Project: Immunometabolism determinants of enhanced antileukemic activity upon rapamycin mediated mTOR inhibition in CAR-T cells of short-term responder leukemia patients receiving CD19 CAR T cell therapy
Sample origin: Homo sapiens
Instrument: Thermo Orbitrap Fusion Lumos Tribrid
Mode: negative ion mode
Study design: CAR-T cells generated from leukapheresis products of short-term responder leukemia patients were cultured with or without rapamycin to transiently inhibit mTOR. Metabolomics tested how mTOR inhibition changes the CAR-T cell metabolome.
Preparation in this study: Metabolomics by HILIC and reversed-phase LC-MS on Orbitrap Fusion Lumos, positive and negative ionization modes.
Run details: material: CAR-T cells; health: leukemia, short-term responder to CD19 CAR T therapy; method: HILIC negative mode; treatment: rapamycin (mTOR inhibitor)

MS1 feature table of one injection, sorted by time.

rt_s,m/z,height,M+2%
688,102.010,2.0e5,-
688,93.009,1.7e5,-
688,139.897,6.3e4,-
688,241.012,4.3e4,-
689,141.023,8.8e4,-
690,144.030,5.4e4,-
690,360.945,4.5e4,-
690,280.997,5.1e4,-
691,278.998,8.8e4,-
693,121.030,2.2e5,-
693,118.051,1.9e5,-
693,414.887,8.6e4,-
693,254.907,6.6e4,-
693,396.877,5.5e4,-
693,254.961,4.5e5,-
693,165.019,3.7e5,-
693,236.953,1.4e5,-
693,396.931,1.2e5,-
693,200.054,7.6e4,-
693,141.011,7.4e4,-
693,341.109,5.9e4,-
693,474.854,4.3e4,-
694,336.964,1.4e5,-
694,141.022,9.5e4,-
694,112.989,4.8e4,-
695,121.030,1.9e5,-
695,170.043,6.0e4,-
695,88.040,5.7e4,-
696,213.017,1.8e5,-
696,231.028,1.2e5,-
696,118.051,2.2e5,-
696,327.046,6.6e4,-
697,345.080,3.3e5,9
697,172.538,1.0e5,-
697,173.034,8.5e4,-
697,367.062,2.6e5,9
698,179.038,3.4e5,-
698,136.991,5.4e4,-
698,141.012,7.2e4,-
698,328.959,6.3e4,-
699,74.025,3.8e5,-
699,156.028,3.7e5,-
699,247.990,5.7e4,-
699,257.015,5.6e4,-
699,282.958,4.4e4,-
700,94.981,2.7e5,-
700,221.031,8.2e4,-
700,320.034,5.5e4,-
700,214.969,5.3e4,-
700,272.883,4.6e4,-
700,355.978,4.3e4,-
700,171.039,4.6e4,-
701,250.982,2.0e5,-
701,252.978,8.8e4,-
701,364.889,4.1e4,-
701,141.025,6.3e4,-
702,154.966,1.0e5,-
702,286.912,2.6e5,-
702,253.086,1.6e5,-
702,145.014,1.3e5,-
702,288.909,1.3e5,-
702,294.888,7.1e4,-
702,248.999,5.7e4,-
702,166.996,4.3e4,-
703,116.929,4.5e5,-
703,85.004,3.5e5,-
703,150.023,2.0e5,-
703,323.035,8.0e4,-
703,301.053,7.2e4,-
703,178.984,5.9e4,-
704,76.970,6.3e4,-
704,293.891,1.1e5,-
704,315.928,8.2e4,-
704,248.973,6.4e4,-
704,394.905,4.4e4,-
705,292.946,2.8e5,-
705,237.950,9.2e4,-
705,210.969,4.6e4,-
706,257.961,9.0e4,-
706,434.861,6.7e4,-
706,288.947,4.8e4,-
706,294.942,4.5e4,-
706,310.902,4.3e5,-
706,314.928,3.9e5,-
706,87.009,2.3e5,-
706,334.939,2.0e5,17
706,374.895,1.8e5,-
706,115.040,1.8e5,-
706,336.910,1.4e5,-
706,313.931,1.2e5,-
706,338.964,9.4e4,-
706,311.902,8.8e4,-
706,178.973,8.4e4,-
706,312.899,7.9e4,-
706,197.994,7.0e4,-
706,316.926,6.6e4,-
706,235.920,4.9e4,-
706,255.961,4.4e4,-
707,96.976,4.7e5,-
707,370.869,1.6e5,20
707,258.957,1.3e5,-
707,316.981,7.4e4,-
707,209.934,5.6e4,-
707,260.975,5.0e4,-
707,293.946,4.5e4,-
707,212.927,4.2e4,-
707,398.930,4.1e4,-
708,138.985,5.2e4,-
709,163.025,8.4e4,-
710,398.120,4.7e5,3
710,302.101,1.1e5,-
710,354.073,1.0e5,-
710,480.123,8.3e4,-
710,655.223,5.3e4,-
710,131.035,2.7e5,-
710,94.981,2.4e5,-
710,573.220,1.2e5,-
710,484.168,1.1e5,-
710,218.067,1.1e5,-
710,361.074,9.0e4,-
710,101.072,7.6e4,-
710,109.041,5.5e4,-
710,292.072,5.0e4,-
710,168.043,4.5e4,-
710,343.064,4.5e4,-
711,85.004,3.3e5,-
711,230.039,1.4e5,-
711,146.059,1.4e5,-
711,228.068,9.4e4,-
711,114.028,6.7e4,-
711,214.049,6.5e4,-
711,135.030,4.2e4,-
712,164.039,4.4e4,-
712,203.021,8.3e4,-
713,161.009,2.2e5,-
713,397.004,1.7e5,-
713,395.116,1.1e5,-
713,378.994,7.8e4,-
713,303.051,7.5e4,-
713,481.164,5.4e4,-
713,167.044,5.3e4,-
713,400.976,4.6e4,-
713,391.071,4.5e4,-
714,162.015,2.6e5,-
714,265.021,1.3e5,-
714,145.069,8.7e4,-
714,74.036,8.7e4,-
714,272.086,4.3e5,-
714,98.972,3.9e5,-
714,309.068,1.7e5,-
714,355.978,8.4e4,-
714,341.009,4.6e4,-
715,278.000,4.5e5,-
715,279.997,5.3e4,-
715,320.048,4.1e4,-
715,325.125,4.3e5,-
716,186.038,2.7e5,-
716,364.074,5.5e4,-
716,141.023,5.0e4,-
716,161.046,4.6e5,-
716,74.025,3.6e5,-
716,242.052,2.4e5,-
716,225.062,1.4e5,-
716,222.062,1.3e5,-
716,99.009,1.1e5,-
716,278.026,1.1e5,-
716,130.051,1.1e5,-
716,125.024,9.1e4,-
716,359.120,6.8e4,-
716,88.040,5.7e4,-
716,256.044,5.1e4,-
716,159.030,4.3e4,-
716,268.041,4.2e4,-
717,87.009,4.2e5,-
717,276.943,9.6e4,-
717,221.012,6.9e4,-
717,221.155,6.4e4,-
717,253.086,1.4e5,-
717,231.060,8.3e4,-
717,141.011,5.9e4,-
717,278.998,5.8e4,-
718,152.986,5.8e4,-
718,299.097,1.4e5,-
718,311.110,1.2e5,-
718,188.056,1.0e5,-
720,96.976,4.3e5,-
720,258.071,2.1e5,-
720,295.052,1.0e5,-
720,95.025,8.0e4,-
720,251.005,6.4e4,-
721,285.082,3.8e5,-
721,114.020,2.7e5,-
721,289.035,5.2e4,-
721,158.993,5.6e4,-
721,364.978,4.7e4,-
722,116.929,4.3e5,-
722,368.084,2.8e5,-
722,378.055,9.6e4,-
722,450.088,4.9e4,-
722,246.987,4.4e4,-
722,305.012,3.8e5,12
722,388.014,2.3e5,12
722,451.087,1.4e5,-
722,382.989,1.1e5,-
722,182.022,1.1e5,-
722,465.991,1.0e5,-
722,334.008,8.2e4,-
722,140.012,6.5e4,-
722,272.883,4.4e4,-
723,200.033,1.2e5,-
723,131.051,4.2e4,-
724,174.088,5.7e4,-
724,131.083,5.4e4,-
724,268.901,4.9e4,-
725,216.024,5.4e4,-
727,294.888,8.9e4,-
727,316.980,7.4e4,-
727,195.051,5.9e4,-
727,115.004,3.0e5,-
727,334.939,1.7e5,-
727,313.931,1.4e5,-
727,146.966,1.1e5,-
727,311.902,9.1e4,-
727,434.861,6.3e4,-
727,316.926,5.9e4,-
727,254.907,5.5e4,-
727,269.039,5.2e4,-
727,299.030,5.0e4,-
727,294.942,4.9e4,-
727,371.868,4.7e4,-
727,293.946,4.2e4,-
728,288.969,1.1e5,-
728,315.927,7.7e4,-
728,197.007,4.5e4,-
728,352.929,4.2e4,-
728,156.997,2.6e5,-
728,250.982,1.8e5,-
728,288.909,1.8e5,-
728,258.957,9.4e4,-
728,328.959,6.6e4,-
728,212.927,5.7e4,-
728,236.917,4.4e4,-
729,292.946,2.9e5,-
729,237.950,1.0e5,-
729,396.931,8.0e4,-
729,155.947,6.1e4,-
729,338.964,6.1e4,-
729,290.942,4.3e4,-
729,96.976,4.7e5,-
729,234.921,3.9e5,-
729,233.924,3.5e5,14
729,254.961,3.5e5,-
729,314.928,3.2e5,-
729,94.981,2.6e5,-
729,299.006,1.3e5,-
729,312.899,8.1e4,-
729,336.964,8.1e4,-
729,336.910,8.0e4,-
729,358.946,6.0e4,-
729,288.899,4.7e4,-
729,280.997,4.3e4,-
730,174.954,5.0e5,-
730,310.902,4.9e5,-
730,370.869,1.8e5,-
730,374.895,1.3e5,-
730,176.949,9.2e4,-
730,156.944,4.7e4,-
730,394.905,4.5e4,-
730,293.891,1.1e5,-
730,141.023,6.0e4,-
730,414.887,5.6e4,-
730,286.951,4.9e4,-
731,257.961,7.4e4,-
731,364.889,5.5e4,-
731,286.912,3.7e5,-
731,287.912,5.1e4,-
731,246.958,5.1e4,-
732,173.957,3.6e5,-
732,101.024,2.4e5,-
732,233.979,6.3e4,-
733,85.004,3.0e5,-
733,235.954,2.7e5,-
733,145.051,1.5e5,-
733,236.105,7.0e4,-
733,217.960,4.5e4,-
733,105.019,4.4e4,-
733,131.035,2.7e5,-
734,194.906,1.7e5,-
734,356.041,6.0e4,-
734,461.997,4.2e4,-
734,368.038,1.8e5,-
734,450.041,1.7e5,-
734,510.062,1.6e5,-
734,424.033,1.2e5,-
734,532.044,6.9e4,-
734,173.004,6.6e4,-
734,294.179,6.3e4,-
734,693.119,4.8e4,-
734,715.101,4.5e4,-
735,156.001,5.6e4,-
735,115.040,2.0e5,-
735,253.009,1.2e5,-
735,444.033,6.0e4,-
736,331.072,7.1e4,-
737,293.176,3.1e5,-
737,263.940,8.9e4,-
738,309.171,5.1e4,-
738,175.036,1.3e5,-
738,132.030,9.7e4,-
739,178.973,1.5e5,-
739,405.032,9.1e4,-
739,193.035,8.5e4,-
739,117.929,7.0e4,-
739,173.082,4.3e4,-
739,130.957,4.2e4,-
740,345.011,2.2e5,-
740,427.014,1.3e5,-
740,166.984,1.0e5,-
740,221.071,8.2e4,-
740,260.975,5.3e4,-
740,210.931,3.9e5,-
740,209.934,9.2e4,-
740,265.098,9.1e4,-
740,134.047,8.4e4,-
740,227.005,4.9e4,-
741,119.017,4.6e5,-
741,253.050,7.7e4,-
741,270.926,5.0e4,-
741,174.962,5.0e4,-
741,133.014,1.7e5,-
741,267.072,7.4e4,-
741,206.073,6.4e4,-
741,127.040,4.7e4,-
741,273.891,4.5e4,-
742,250.031,4.6e5,-
742,320.011,1.6e5,-
742,114.027,1.0e5,-
742,173.046,6.6e4,-
742,332.034,5.3e4,-
742,341.993,5.1e4,-
742,231.087,5.1e4,-
742,189.041,4.8e4,-
742,228.049,3.2e5,-
742,171.066,3.2e5,-
742,147.030,1.6e5,-
742,127.077,8.0e4,-
742,326.017,7.4e4,-
743,94.981,3.7e5,-
743,244.014,2.1e5,-
743,103.004,1.3e5,-
743,537.073,1.2e5,-
743,261.987,9.2e4,-
743,340.042,8.1e4,-
743,79.957,6.3e4,-
743,514.046,6.2e4,-
743,254.984,6.0e4,-
743,231.024,5.0e4,-
743,515.091,2.9e5,-
743,349.019,2.3e5,36
743,492.064,1.1e5,-
743,506.098,8.0e4,-
743,375.019,6.3e4,-
743,145.014,5.4e4,-
743,484.116,4.4e4,-
744,331.046,4.0e5,-
744,353.028,3.5e5,-
744,133.014,2.9e5,-
744,371.001,2.1e5,-
744,147.043,1.7e5,-
744,129.019,1.6e5,-
744,528.080,9.9e4,-
744,522.064,9.4e4,-
744,372.996,8.2e4,-
744,293.099,7.0e4,-
744,369.022,6.9e4,-
744,369.001,6.9e4,-
744,347.019,6.7e4,-
744,175.061,6.3e4,-
744,245.971,5.7e4,-
744,183.971,5.1e4,-
744,540.037,4.7e4,-
745,85.030,9.8e4,-
745,191.009,6.5e4,-
745,169.031,4.3e4,-
745,203.056,4.3e4,-
745,116.929,3.3e5,-
745,435.040,1.3e5,-
745,457.022,1.2e5,-
745,328.059,9.4e4,-
745,429.023,5.7e4,-
745,479.004,5.4e4,-
745,175.025,4.4e4,-
745,472.988,4.2e4,-
746,287.987,4.9e5,-
746,407.946,1.1e5,-
746,466.015,1.0e5,-
746,281.970,8.7e4,-
746,211.997,7.4e4,-
746,451.005,7.1e4,-
746,442.988,4.2e4,-
